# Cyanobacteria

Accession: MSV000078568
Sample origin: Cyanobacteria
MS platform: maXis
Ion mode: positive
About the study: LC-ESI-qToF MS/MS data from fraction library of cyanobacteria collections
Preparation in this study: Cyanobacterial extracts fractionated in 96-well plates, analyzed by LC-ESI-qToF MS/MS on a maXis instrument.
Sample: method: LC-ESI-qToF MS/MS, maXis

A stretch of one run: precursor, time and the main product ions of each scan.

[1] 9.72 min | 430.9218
<pre>
158.962 (20.2)
226.950 (100.0)
227.956 (8.5)
252.866 (15.0)
336.407 (10.2)
361.787 (8.0)
409.260 (8.0)
428.732 (8.8)
429.215 (12.6)
429.322 (19.9)
</pre>

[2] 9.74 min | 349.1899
<pre>
71.091 (29.8)
211.053 (33.9)
225.225 (41.9)
242.058 (30.6)
282.830 (36.3)
316.976 (37.1)
319.767 (46.0)
347.124 (70.1)
347.173 (100.0)
347.246 (33.1)
</pre>

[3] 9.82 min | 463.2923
<pre>
167.040 (75.0)
181.053 (92.9)
233.067 (85.7)
242.277 (83.9)
261.154 (76.8)
384.212 (83.9)
386.772 (75.0)
410.198 (78.6)
460.213 (100.0)
461.777 (82.1)
</pre>

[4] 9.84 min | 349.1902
<pre>
99.118 (84.6)
199.092 (86.5)
227.192 (76.9)
262.878 (75.0)
269.120 (100.0)
281.911 (98.1)
311.126 (73.1)
347.130 (86.5)
347.170 (90.4)
347.260 (75.0)
</pre>

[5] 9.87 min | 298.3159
<pre>
142.158 (91.8)
182.906 (100.0)
184.890 (73.5)
230.879 (93.9)
231.091 (87.7)
259.286 (81.6)
</pre>

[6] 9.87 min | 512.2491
<pre>
282.325 (43.7)
306.887 (56.4)
342.184 (46.0)
343.194 (42.9)
387.180 (39.7)
509.529 (67.5)
509.587 (46.0)
510.345 (69.9)
510.355 (61.9)
510.554 (100.0)
</pre>

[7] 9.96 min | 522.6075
<pre>
259.110 (53.0)
269.215 (55.9)
270.311 (90.2)
320.871 (78.4)
321.875 (50.0)
342.183 (59.8)
398.863 (51.0)
488.341 (90.2)
519.259 (50.0)
520.576 (100.0)
</pre>

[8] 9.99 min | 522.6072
<pre>
184.886 (49.1)
184.914 (31.7)
188.102 (32.3)
226.956 (34.1)
263.075 (35.9)
270.312 (100.0)
320.857 (38.9)
458.948 (32.3)
488.336 (34.7)
503.310 (46.7)
</pre>

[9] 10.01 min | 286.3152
<pre>
144.979 (14.9)
216.913 (13.7)
217.098 (13.0)
239.202 (16.1)
243.883 (20.8)
260.023 (18.3)
267.138 (17.7)
271.961 (19.6)
284.291 (100.0)
284.333 (19.6)
</pre>

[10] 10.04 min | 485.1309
<pre>
116.052 (21.9)
172.115 (100.0)
173.117 (10.9)
439.129 (9.8)
441.128 (4.2)
</pre>

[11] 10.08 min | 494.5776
<pre>
226.950 (100.0)
295.319 (35.5)
306.142 (31.6)
311.293 (31.0)
342.674 (41.9)
460.815 (30.3)
491.288 (29.0)
491.371 (29.7)
492.306 (31.6)
492.553 (77.4)
</pre>

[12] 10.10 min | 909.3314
<pre>
172.112 (13.5)
226.950 (22.4)
362.919 (11.7)
413.264 (13.8)
485.117 (18.4)
517.342 (16.4)
520.573 (10.6)
522.596 (100.0)
523.596 (24.8)
839.492 (12.0)
</pre>

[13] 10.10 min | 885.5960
<pre>
413.264 (35.4)
414.264 (5.5)
495.298 (100.0)
495.565 (4.1)
496.300 (24.0)
497.301 (4.6)
</pre>

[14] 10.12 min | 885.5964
<pre>
413.266 (32.7)
414.268 (17.4)
492.553 (5.1)
494.562 (8.3)
495.299 (100.0)
496.302 (33.2)
497.301 (6.3)
</pre>

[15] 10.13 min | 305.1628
<pre>
198.069 (55.4)
201.049 (66.1)
237.148 (64.6)
246.085 (64.6)
249.915 (75.4)
275.148 (56.9)
287.108 (53.8)
287.236 (55.4)
303.108 (58.5)
303.142 (100.0)
</pre>

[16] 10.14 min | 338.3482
<pre>
109.100 (19.3)
123.118 (19.5)
128.105 (31.8)
135.115 (20.7)
170.154 (20.7)
171.156 (19.5)
205.195 (21.4)
296.310 (21.7)
303.304 (66.6)
321.313 (100.0)
</pre>

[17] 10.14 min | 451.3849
<pre>
149.094 (14.5)
222.035 (12.3)
337.848 (11.6)
413.266 (100.0)
414.268 (26.1)
415.274 (12.3)
427.354 (12.9)
448.232 (15.4)
449.307 (23.9)
449.404 (12.9)
</pre>

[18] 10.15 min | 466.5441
<pre>
213.111 (57.4)
217.113 (51.0)
226.944 (58.5)
247.909 (53.2)
265.957 (74.5)
397.239 (100.0)
463.283 (55.3)
463.775 (54.2)
464.275 (52.1)
464.302 (79.8)
</pre>

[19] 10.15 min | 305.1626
<pre>
161.124 (86.0)
193.879 (63.2)
225.905 (86.0)
247.762 (70.2)
267.260 (75.4)
301.222 (80.7)
303.100 (61.4)
303.218 (100.0)
303.260 (66.6)
</pre>

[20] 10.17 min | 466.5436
<pre>
199.089 (48.2)
209.005 (49.4)
227.949 (49.4)
242.288 (61.4)
305.103 (48.2)
463.276 (100.0)
463.357 (62.6)
463.782 (63.9)
464.264 (88.0)
464.309 (59.0)
</pre>

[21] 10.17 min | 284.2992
<pre>
97.099 (85.0)
129.037 (86.7)
130.866 (100.0)
141.994 (70.0)
146.117 (70.0)
161.874 (75.0)
184.168 (71.7)
194.103 (90.0)
213.890 (70.0)
242.247 (68.3)
</pre>

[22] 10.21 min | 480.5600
<pre>
224.235 (67.1)
231.242 (67.1)
256.305 (65.7)
281.236 (61.6)
296.902 (69.9)
380.741 (75.3)
411.223 (80.8)
413.256 (79.4)
441.285 (100.0)
461.333 (72.6)
</pre>

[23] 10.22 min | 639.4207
<pre>
158.962 (70.3)
173.088 (47.2)
281.176 (41.7)
409.272 (41.7)
570.320 (100.0)
570.398 (44.4)
571.342 (42.6)
635.435 (66.7)
635.748 (43.5)
637.385 (56.5)
</pre>

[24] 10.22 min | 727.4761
<pre>
158.964 (49.4)
226.952 (100.0)
322.872 (56.2)
373.275 (58.4)
422.962 (58.4)
498.914 (55.1)
592.820 (50.6)
657.374 (56.2)
685.436 (55.1)
686.446 (69.6)
</pre>

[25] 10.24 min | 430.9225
<pre>
158.963 (22.5)
226.952 (100.0)
320.859 (8.9)
362.922 (8.8)
363.925 (9.8)
397.255 (10.1)
428.289 (10.8)
429.201 (8.5)
429.234 (9.0)
429.315 (21.6)
</pre>

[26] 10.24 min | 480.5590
<pre>
162.973 (58.5)
169.045 (75.4)
194.944 (60.0)
227.952 (70.8)
229.273 (66.2)
235.148 (61.5)
287.145 (100.0)
419.237 (61.5)
477.769 (80.0)
478.285 (64.6)
</pre>

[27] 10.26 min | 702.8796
<pre>
158.961 (13.9)
226.949 (63.9)
227.950 (15.4)
252.877 (12.6)
294.936 (19.6)
362.930 (60.2)
430.914 (100.0)
431.270 (12.6)
498.903 (30.4)
566.884 (18.9)
</pre>

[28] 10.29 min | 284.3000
<pre>
61.071 (63.8)
85.893 (48.2)
137.097 (50.6)
167.825 (55.4)
171.136 (47.0)
181.152 (71.1)
217.121 (47.0)
266.250 (51.8)
267.277 (50.6)
282.281 (100.0)
</pre>

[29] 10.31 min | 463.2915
<pre>
171.066 (29.5)
226.951 (28.0)
227.201 (25.0)
260.042 (27.0)
315.132 (24.0)
423.271 (24.0)
445.361 (24.5)
461.162 (25.0)
461.206 (33.5)
463.295 (100.0)
</pre>

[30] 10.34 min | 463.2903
<pre>
127.148 (19.6)
155.149 (23.3)
158.961 (33.1)
177.111 (25.2)
219.203 (25.2)
226.952 (100.0)
393.208 (30.1)
429.189 (25.2)
460.299 (20.3)
461.352 (24.8)
</pre>

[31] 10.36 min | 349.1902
<pre>
160.119 (55.7)
184.884 (55.7)
198.183 (64.3)
265.848 (55.7)
265.969 (60.0)
287.178 (74.3)
318.164 (62.9)
347.125 (100.0)
347.167 (55.7)
347.231 (84.3)
</pre>

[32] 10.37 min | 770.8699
<pre>
158.963 (22.6)
226.952 (100.0)
362.924 (40.7)
430.914 (53.6)
498.901 (34.9)
566.878 (50.1)
567.894 (19.7)
634.878 (21.0)
766.531 (15.7)
767.518 (15.7)
</pre>

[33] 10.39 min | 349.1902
<pre>
195.128 (40.0)
216.917 (44.4)
322.340 (42.2)
346.248 (64.5)
347.166 (100.0)
</pre>

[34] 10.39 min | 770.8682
<pre>
158.963 (35.3)
226.952 (100.0)
291.231 (17.4)
362.928 (40.4)
430.919 (19.2)
473.919 (18.0)
498.899 (47.9)
566.889 (38.0)
634.873 (40.4)
641.346 (21.3)
</pre>

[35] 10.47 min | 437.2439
<pre>
184.885 (74.3)
188.903 (70.3)
198.116 (68.9)
215.088 (58.1)
242.848 (56.8)
252.840 (62.2)
252.876 (81.1)
257.069 (60.8)
418.267 (66.2)
434.282 (100.0)
</pre>

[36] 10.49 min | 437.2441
<pre>
149.026 (61.9)
174.107 (82.5)
284.788 (61.9)
285.292 (92.1)
320.861 (100.0)
362.343 (76.2)
366.972 (74.6)
406.715 (66.7)
434.254 (96.8)
434.326 (71.4)
</pre>

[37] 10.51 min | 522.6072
<pre>
184.889 (100.0)
269.296 (44.7)
311.199 (39.5)
321.861 (40.8)
353.244 (53.3)
388.845 (42.8)
435.322 (40.1)
485.295 (65.1)
503.393 (40.1)
520.585 (38.8)
</pre>

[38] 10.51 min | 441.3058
<pre>
131.089 (28.9)
205.193 (30.4)
261.126 (29.9)
275.110 (51.6)
294.947 (27.8)
306.885 (57.2)
315.149 (39.2)
372.168 (37.6)
438.235 (100.0)
439.234 (35.1)
</pre>

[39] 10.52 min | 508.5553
<pre>
142.122 (40.5)
172.167 (39.7)
213.117 (38.9)
256.261 (66.7)
284.294 (100.0)
427.291 (41.3)
438.232 (44.5)
441.293 (70.7)
452.370 (42.1)
506.338 (62.7)
</pre>

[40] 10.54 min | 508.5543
<pre>
191.172 (27.6)
216.096 (29.7)
252.884 (27.0)
256.263 (64.9)
284.293 (47.0)
438.235 (38.9)
441.298 (100.0)
442.299 (31.9)
466.206 (35.2)
506.409 (33.5)
</pre>

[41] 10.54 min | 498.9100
<pre>
158.962 (21.4)
184.886 (13.1)
226.949 (100.0)
250.970 (9.4)
294.937 (9.4)
362.925 (14.9)
472.804 (8.6)
495.567 (13.4)
496.546 (10.4)
497.278 (10.4)
</pre>

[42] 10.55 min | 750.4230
<pre>
226.946 (16.2)
414.774 (13.5)
430.914 (12.7)
709.378 (100.0)
710.383 (45.8)
711.380 (54.0)
712.381 (30.1)
713.443 (15.3)
746.849 (20.9)
748.849 (15.3)
</pre>

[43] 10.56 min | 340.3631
<pre>
103.038 (60.4)
134.996 (51.1)
185.890 (48.8)
217.885 (59.3)
235.116 (54.6)
271.126 (100.0)
279.111 (60.4)
301.308 (60.4)
337.142 (50.0)
338.339 (79.1)
</pre>

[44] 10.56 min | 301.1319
<pre>
154.966 (36.2)
178.975 (34.8)
184.889 (100.0)
208.965 (34.0)
220.996 (31.9)
252.872 (54.6)
258.290 (35.5)
299.074 (29.8)
299.136 (39.7)
299.316 (100.0)
</pre>

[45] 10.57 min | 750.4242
<pre>
332.187 (8.8)
399.961 (9.3)
709.378 (100.0)
710.382 (48.6)
711.376 (25.6)
712.383 (27.0)
746.857 (14.6)
747.433 (9.5)
747.854 (15.1)
748.856 (11.7)
</pre>

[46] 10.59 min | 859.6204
<pre>
226.950 (9.7)
315.157 (4.4)
441.296 (100.0)
442.299 (32.9)
443.302 (8.8)
</pre>

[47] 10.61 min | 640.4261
<pre>
123.100 (33.1)
136.113 (48.9)
226.951 (100.0)
284.265 (47.2)
332.821 (27.5)
439.985 (25.8)
498.911 (25.8)
502.949 (30.3)
505.295 (27.5)
569.312 (36.5)
</pre>

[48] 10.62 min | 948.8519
<pre>
158.965 (10.6)
226.950 (40.9)
392.240 (9.2)
441.295 (100.0)
442.230 (9.2)
442.296 (31.2)
443.292 (18.7)
469.928 (9.7)
702.867 (8.6)
881.224 (9.5)
</pre>

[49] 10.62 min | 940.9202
<pre>
104.107 (10.3)
226.949 (37.3)
227.961 (11.1)
294.930 (11.4)
522.594 (100.0)
523.597 (50.8)
524.602 (12.0)
702.851 (9.8)
804.945 (10.3)
937.703 (10.9)
</pre>

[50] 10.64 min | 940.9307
<pre>
226.948 (9.4)
265.957 (14.6)
352.897 (8.3)
430.912 (15.4)
460.992 (8.1)
498.898 (9.7)
522.597 (100.0)
523.593 (25.2)
524.598 (10.0)
634.871 (9.7)
</pre>

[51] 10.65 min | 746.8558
<pre>
226.951 (8.3)
242.009 (6.2)
301.097 (5.5)
507.154 (5.8)
693.345 (15.3)
709.379 (100.0)
710.381 (34.3)
710.450 (5.6)
710.694 (6.8)
711.374 (7.2)
</pre>

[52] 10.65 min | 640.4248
<pre>
112.043 (69.6)
129.989 (68.1)
226.950 (72.5)
261.132 (69.6)
420.901 (76.8)
471.019 (71.0)
569.311 (100.0)
569.341 (95.7)
570.319 (84.1)
637.298 (69.6)
</pre>

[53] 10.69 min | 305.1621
<pre>
191.810 (81.1)
261.131 (36.9)
302.164 (33.3)
303.104 (45.9)
303.137 (100.0)
</pre>

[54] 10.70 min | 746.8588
<pre>
433.118 (5.8)
636.908 (4.1)
693.349 (16.9)
694.340 (4.4)
709.377 (100.0)
710.379 (38.6)
711.377 (21.6)
</pre>

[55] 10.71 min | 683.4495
<pre>
215.091 (45.9)
226.949 (100.0)
305.158 (52.3)
371.160 (51.4)
389.164 (44.1)
470.182 (44.1)
498.914 (51.4)
641.263 (50.5)
642.268 (78.0)
681.409 (71.6)
</pre>

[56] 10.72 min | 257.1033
<pre>
96.865 (96.5)
123.109 (75.0)
157.074 (66.1)
159.111 (85.8)
174.860 (78.6)
189.089 (71.5)
200.897 (100.0)
223.238 (78.6)
239.157 (67.8)
255.194 (89.3)
</pre>

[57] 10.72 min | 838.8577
<pre>
158.962 (43.4)
226.951 (53.8)
362.939 (20.6)
419.312 (22.2)
441.295 (100.0)
442.299 (49.2)
566.883 (41.1)
583.249 (31.0)
584.265 (19.6)
702.862 (30.0)
</pre>

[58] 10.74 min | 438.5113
<pre>
242.285 (65.6)
243.290 (55.9)
269.788 (50.5)
281.812 (52.7)
321.876 (53.8)
371.165 (92.5)
374.123 (55.9)
430.025 (51.6)
436.192 (100.0)
436.803 (50.5)
</pre>

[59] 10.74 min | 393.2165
<pre>
149.022 (4.3)
158.967 (5.4)
245.107 (4.7)
251.000 (5.8)
252.857 (4.3)
254.893 (5.0)
256.867 (4.7)
321.327 (4.8)
387.408 (6.2)
393.211 (100.0)
</pre>

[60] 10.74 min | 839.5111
<pre>
158.967 (24.2)
226.950 (100.0)
270.987 (14.6)
362.930 (20.7)
430.914 (23.2)
441.299 (93.1)
442.297 (53.2)
566.888 (29.9)
583.257 (23.4)
584.261 (20.9)
</pre>

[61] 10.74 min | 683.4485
<pre>
173.080 (30.8)
216.891 (32.7)
226.949 (44.2)
298.053 (37.2)
640.264 (100.0)
641.273 (60.9)
642.263 (92.3)
642.425 (35.2)
643.275 (75.0)
681.495 (36.5)
</pre>

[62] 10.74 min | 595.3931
<pre>
132.986 (52.7)
158.967 (71.0)
184.884 (52.7)
197.974 (87.1)
226.953 (100.0)
346.797 (62.3)
430.907 (74.2)
531.365 (65.6)
563.879 (59.1)
578.558 (54.8)
</pre>

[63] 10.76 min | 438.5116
<pre>
143.095 (75.0)
208.965 (82.4)
214.251 (100.0)
217.109 (63.2)
227.123 (70.6)
243.936 (69.1)
268.184 (79.4)
287.816 (80.9)
316.152 (64.7)
419.258 (69.1)
</pre>

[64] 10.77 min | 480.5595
<pre>
217.189 (7.5)
228.274 (11.3)
232.124 (8.1)
242.283 (11.7)
363.174 (7.0)
373.829 (7.7)
441.298 (100.0)
442.297 (21.8)
443.300 (10.0)
478.239 (7.0)
</pre>

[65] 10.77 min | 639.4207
<pre>
156.982 (45.5)
158.967 (48.2)
226.948 (44.5)
244.131 (46.4)
342.222 (59.1)
362.931 (57.3)
363.940 (47.3)
371.225 (49.1)
498.958 (45.5)
569.311 (100.0)
</pre>

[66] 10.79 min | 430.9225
<pre>
149.026 (7.0)
158.961 (15.2)
226.951 (100.0)
261.824 (6.8)
294.936 (7.9)
362.929 (10.8)
388.851 (6.4)
428.264 (12.9)
428.732 (6.6)
429.320 (8.7)
</pre>

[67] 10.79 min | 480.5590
<pre>
158.963 (15.8)
187.914 (9.7)
217.932 (12.7)
241.279 (10.2)
257.297 (9.9)
270.317 (12.7)
350.415 (10.4)
441.298 (100.0)
442.297 (35.9)
478.320 (26.3)
</pre>

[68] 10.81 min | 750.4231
<pre>
693.354 (4.7)
709.382 (100.0)
710.385 (46.4)
711.383 (45.8)
712.386 (23.1)
713.386 (5.2)
</pre>

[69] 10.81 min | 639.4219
<pre>
130.098 (76.9)
215.080 (75.4)
283.260 (75.4)
305.239 (78.5)
415.201 (87.7)
459.272 (78.5)
553.299 (89.2)
569.312 (95.4)
637.424 (100.0)
637.887 (76.9)
</pre>

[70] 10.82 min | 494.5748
<pre>
226.949 (100.0)
288.233 (26.7)
362.929 (20.4)
399.249 (18.5)
430.925 (20.0)
455.312 (46.3)
455.374 (25.9)
491.298 (22.2)
492.176 (18.9)
492.554 (35.9)
</pre>

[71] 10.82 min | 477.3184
<pre>
189.087 (45.5)
200.973 (40.0)
256.298 (64.6)
296.677 (50.9)
371.256 (42.7)
417.463 (40.9)
421.201 (45.5)
441.310 (100.0)
475.277 (47.3)
475.359 (49.1)
</pre>

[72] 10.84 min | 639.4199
<pre>
243.121 (56.9)
244.132 (39.7)
283.261 (50.0)
296.954 (43.1)
413.261 (47.4)
569.065 (72.4)
569.314 (100.0)
597.485 (39.7)
636.425 (41.4)
637.462 (62.0)
</pre>

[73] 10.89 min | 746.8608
<pre>
693.350 (4.7)
709.379 (100.0)
710.382 (23.8)
711.380 (17.5)
</pre>

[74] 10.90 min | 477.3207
<pre>
133.088 (70.8)
158.958 (60.7)
162.100 (56.2)
212.105 (95.5)
266.086 (66.3)
375.192 (65.2)
410.195 (57.3)
475.294 (100.0)
475.364 (64.0)
475.802 (89.9)
</pre>

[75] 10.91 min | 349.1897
<pre>
147.009 (50.6)
148.982 (68.2)
151.091 (43.5)
256.257 (41.2)
263.266 (43.5)
322.172 (41.2)
331.251 (58.8)
347.134 (100.0)
347.164 (93.0)
347.271 (51.8)
</pre>

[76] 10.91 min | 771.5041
<pre>
68.042 (30.4)
158.960 (27.9)
200.950 (33.3)
226.950 (100.0)
265.960 (31.7)
362.925 (79.6)
430.912 (89.2)
469.917 (28.3)
498.899 (67.1)
566.896 (30.0)
</pre>

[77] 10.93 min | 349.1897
<pre>
299.314 (46.8)
305.287 (49.4)
306.251 (44.3)
347.143 (100.0)
347.275 (63.3)
</pre>

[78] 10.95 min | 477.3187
<pre>
127.154 (40.9)
136.116 (37.0)
184.890 (38.6)
242.287 (40.2)
256.295 (38.6)
308.900 (37.8)
398.251 (37.8)
459.277 (100.0)
474.353 (44.9)
475.288 (53.6)
</pre>

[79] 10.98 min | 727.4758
<pre>
226.950 (100.0)
252.874 (37.5)
256.971 (31.0)
468.470 (36.3)
524.821 (37.5)
592.809 (42.3)
651.850 (33.9)
685.430 (54.2)
686.434 (51.2)
687.447 (32.7)
</pre>

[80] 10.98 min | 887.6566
<pre>
122.097 (7.5)
152.110 (7.5)
226.947 (14.9)
247.179 (7.3)
320.866 (7.7)
331.161 (7.7)
430.909 (13.2)
455.313 (100.0)
456.311 (18.9)
549.249 (9.4)
</pre>

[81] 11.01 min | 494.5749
<pre>
158.963 (11.7)
226.950 (73.4)
270.311 (16.2)
455.312 (100.0)
456.313 (39.4)
471.797 (14.2)
491.292 (15.5)
492.298 (17.2)
492.548 (36.8)
492.794 (10.6)
</pre>

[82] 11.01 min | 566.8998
<pre>
158.962 (38.8)
226.950 (58.5)
265.969 (17.3)
297.986 (16.1)
362.925 (100.0)
430.914 (54.9)
499.380 (15.2)
564.385 (16.7)
565.199 (18.5)
565.349 (16.1)
</pre>

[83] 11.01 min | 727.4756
<pre>
308.896 (49.5)
310.928 (46.8)
320.870 (49.5)
389.116 (64.2)
529.023 (46.8)
657.360 (57.8)
660.789 (53.2)
661.467 (53.2)
685.433 (100.0)
686.449 (56.0)
</pre>

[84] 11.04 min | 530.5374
<pre>
98.130 (16.8)
158.970 (22.4)
226.947 (100.0)
294.937 (32.8)
363.799 (18.3)
414.207 (17.5)
439.768 (21.3)
441.970 (18.3)
528.398 (24.6)
528.547 (23.1)
</pre>

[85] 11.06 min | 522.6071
<pre>
184.888 (30.5)
252.874 (26.3)
270.316 (85.6)
320.870 (39.6)
388.844 (35.8)
389.847 (25.3)
455.311 (100.0)
456.308 (58.2)
520.386 (38.6)
520.575 (27.7)
</pre>

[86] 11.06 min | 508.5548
<pre>
171.059 (46.9)
184.890 (33.1)
226.122 (33.1)
240.269 (36.6)
248.852 (33.1)
256.261 (100.0)
284.294 (73.8)
437.231 (93.1)
441.296 (39.3)
506.575 (37.2)
</pre>

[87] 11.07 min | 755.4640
<pre>
694.346 (4.8)
695.342 (7.7)
710.381 (40.8)
711.378 (100.0)
712.380 (60.2)
713.386 (22.7)
752.411 (4.5)
</pre>

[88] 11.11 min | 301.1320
<pre>
113.074 (33.8)
162.907 (31.7)
164.044 (30.3)
184.889 (100.0)
211.010 (40.7)
213.007 (33.8)
263.127 (33.1)
283.176 (47.6)
298.355 (33.8)
299.179 (31.7)
</pre>

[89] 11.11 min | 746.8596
<pre>
693.347 (4.4)
709.380 (100.0)
710.383 (28.4)
711.378 (12.4)
</pre>

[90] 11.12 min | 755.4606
<pre>
694.352 (4.0)
695.349 (4.9)
696.344 (6.3)
709.379 (4.7)
710.384 (39.5)
711.379 (100.0)
712.381 (67.9)
713.386 (18.6)
714.389 (4.2)
755.464 (4.4)
</pre>

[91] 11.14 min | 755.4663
<pre>
655.315 (4.4)
695.354 (10.6)
696.349 (5.5)
710.384 (48.2)
711.379 (100.0)
712.382 (68.2)
713.387 (26.7)
714.385 (4.3)
</pre>

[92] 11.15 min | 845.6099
<pre>
158.961 (55.9)
217.108 (26.9)
226.950 (86.1)
265.961 (49.6)
439.499 (29.4)
576.929 (26.9)
841.527 (39.9)
842.502 (41.6)
842.619 (42.4)
843.518 (100.0)
</pre>

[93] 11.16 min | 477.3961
<pre>
180.085 (70.3)
242.286 (71.9)
255.152 (82.8)
257.022 (70.3)
268.314 (73.4)
307.113 (76.6)
388.861 (79.7)
433.352 (98.4)
441.698 (68.8)
477.396 (100.0)
</pre>

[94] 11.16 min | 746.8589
<pre>
693.346 (6.3)
709.380 (100.0)
710.383 (29.4)
711.376 (15.2)
</pre>

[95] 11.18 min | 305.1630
<pre>
149.943 (36.4)
164.098 (31.1)
231.079 (30.3)
263.851 (27.3)
272.139 (27.3)
283.202 (28.0)
303.101 (100.0)
303.132 (50.7)
303.173 (37.1)
</pre>

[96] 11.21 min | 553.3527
<pre>
215.090 (6.6)
441.215 (20.1)
467.185 (6.6)
497.278 (100.0)
498.281 (37.6)
499.284 (18.8)
508.541 (20.2)
550.596 (6.2)
550.636 (7.5)
551.354 (43.9)
</pre>

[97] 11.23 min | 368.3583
<pre>
252.869 (11.5)
276.229 (8.2)
282.315 (100.0)
283.318 (49.4)
297.980 (8.8)
308.326 (9.1)
324.323 (12.8)
326.342 (71.3)
327.344 (9.7)
366.182 (9.4)
</pre>

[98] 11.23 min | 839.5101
<pre>
226.951 (100.0)
270.982 (24.3)
430.911 (21.2)
566.897 (25.1)
583.255 (40.5)
584.263 (25.2)
634.867 (17.0)
702.865 (21.4)
771.485 (21.6)
772.473 (13.9)
</pre>

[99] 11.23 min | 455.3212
<pre>
173.080 (46.2)
252.889 (31.4)
408.018 (32.7)
417.255 (28.9)
452.516 (100.0)
453.210 (32.7)
453.251 (42.3)
453.288 (31.4)
453.333 (44.2)
453.811 (45.5)
</pre>

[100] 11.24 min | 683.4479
<pre>
159.974 (43.8)
199.098 (47.6)
294.931 (44.7)
305.166 (49.5)
415.018 (45.7)
446.889 (49.5)
534.473 (44.7)
614.337 (100.0)
681.385 (54.3)
681.451 (87.6)
</pre>

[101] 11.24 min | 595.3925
<pre>
119.086 (32.2)
158.962 (66.7)
184.890 (47.1)
226.952 (100.0)
255.285 (41.4)
312.328 (37.9)
362.926 (33.3)
526.300 (44.8)
550.578 (43.7)
592.435 (35.6)
</pre>

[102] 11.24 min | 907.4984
<pre>
158.962 (21.6)
226.951 (100.0)
494.566 (21.0)
634.872 (22.2)
702.859 (19.7)
770.851 (26.8)
839.490 (37.5)
840.497 (40.4)
903.567 (32.1)
905.581 (21.8)
</pre>

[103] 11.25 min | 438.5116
<pre>
133.086 (62.4)
207.205 (59.1)
214.252 (77.4)
242.285 (76.4)
283.290 (53.8)
299.193 (76.4)
315.162 (100.0)
373.168 (62.4)
389.302 (54.8)
436.396 (54.8)
</pre>

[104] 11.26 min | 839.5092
<pre>
226.950 (100.0)
294.930 (26.2)
362.921 (22.7)
430.914 (40.6)
566.890 (49.8)
583.254 (82.1)
584.257 (27.5)
634.872 (27.5)
770.854 (39.3)
771.487 (36.7)
</pre>

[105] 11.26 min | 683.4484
<pre>
173.077 (68.5)
226.946 (100.0)
314.177 (71.2)
379.920 (74.0)
388.811 (69.8)
419.221 (68.5)
447.916 (68.5)
456.354 (67.1)
459.250 (76.7)
613.333 (75.3)
</pre>

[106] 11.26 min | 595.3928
<pre>
184.886 (28.6)
226.950 (92.7)
362.925 (61.4)
492.551 (36.4)
495.329 (31.2)
525.288 (100.0)
526.287 (50.0)
548.268 (30.7)
592.398 (32.3)
593.383 (45.8)
</pre>

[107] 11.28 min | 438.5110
<pre>
144.075 (69.4)
214.253 (90.2)
242.275 (86.1)
279.157 (73.6)
298.925 (68.1)
300.973 (70.8)
371.165 (100.0)
395.040 (68.1)
398.056 (87.5)
432.482 (72.2)
</pre>

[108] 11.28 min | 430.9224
<pre>
129.993 (6.4)
149.021 (9.0)
158.960 (15.9)
226.949 (100.0)
226.991 (11.5)
285.098 (6.1)
362.914 (8.7)
375.189 (6.4)
385.212 (6.2)
429.316 (10.1)
</pre>

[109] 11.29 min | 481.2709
<pre>
184.884 (21.1)
226.251 (20.7)
247.129 (21.1)
254.295 (26.3)
277.932 (23.0)
283.082 (21.1)
369.153 (21.6)
427.390 (23.9)
441.298 (100.0)
474.290 (22.5)
</pre>

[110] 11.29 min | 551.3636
<pre>
122.095 (9.2)
127.038 (9.0)
199.090 (10.2)
281.897 (9.2)
481.258 (19.8)
493.562 (8.3)
508.543 (11.7)
509.549 (10.2)
549.290 (10.2)
551.356 (100.0)
</pre>

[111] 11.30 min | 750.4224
<pre>
709.379 (100.0)
710.382 (38.1)
711.379 (48.5)
712.382 (19.8)
746.843 (4.3)
747.853 (5.0)
</pre>

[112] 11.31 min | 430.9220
<pre>
61.061 (10.4)
90.975 (10.0)
158.962 (65.9)
226.949 (100.0)
317.306 (9.8)
365.095 (10.0)
397.059 (12.2)
415.255 (13.0)
429.274 (9.6)
429.315 (38.5)
</pre>

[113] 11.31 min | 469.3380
<pre>
226.951 (100.0)
242.287 (40.6)
254.070 (51.9)
265.959 (90.3)
438.287 (36.1)
444.765 (42.1)
466.518 (42.9)
467.224 (36.1)
467.269 (38.4)
467.534 (51.9)
</pre>

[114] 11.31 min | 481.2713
<pre>
175.094 (53.2)
209.034 (47.9)
217.110 (46.8)
242.278 (51.1)
254.060 (52.1)
276.053 (50.0)
296.902 (51.1)
298.189 (52.1)
375.215 (52.1)
441.297 (100.0)
</pre>

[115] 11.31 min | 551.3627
<pre>
108.080 (85.7)
256.964 (57.2)
282.944 (56.1)
362.930 (58.2)
409.465 (72.5)
481.255 (80.2)
483.278 (58.2)
485.293 (71.4)
508.543 (100.0)
548.571 (73.7)
</pre>

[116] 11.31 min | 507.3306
<pre>
126.063 (10.2)
256.263 (12.3)
259.106 (10.2)
284.295 (13.4)
319.213 (10.7)
437.228 (30.5)
469.324 (28.6)
504.495 (10.0)
505.809 (9.5)
507.329 (100.0)
</pre>

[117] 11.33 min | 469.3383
<pre>
129.986 (22.6)
197.974 (32.9)
265.959 (100.0)
403.183 (16.3)
466.235 (14.6)
466.530 (32.6)
467.098 (53.1)
467.238 (20.0)
467.269 (18.3)
467.541 (42.9)
</pre>

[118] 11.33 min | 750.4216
<pre>
709.376 (100.0)
710.382 (38.3)
711.375 (44.5)
712.381 (15.8)
746.838 (7.3)
747.858 (4.8)
</pre>
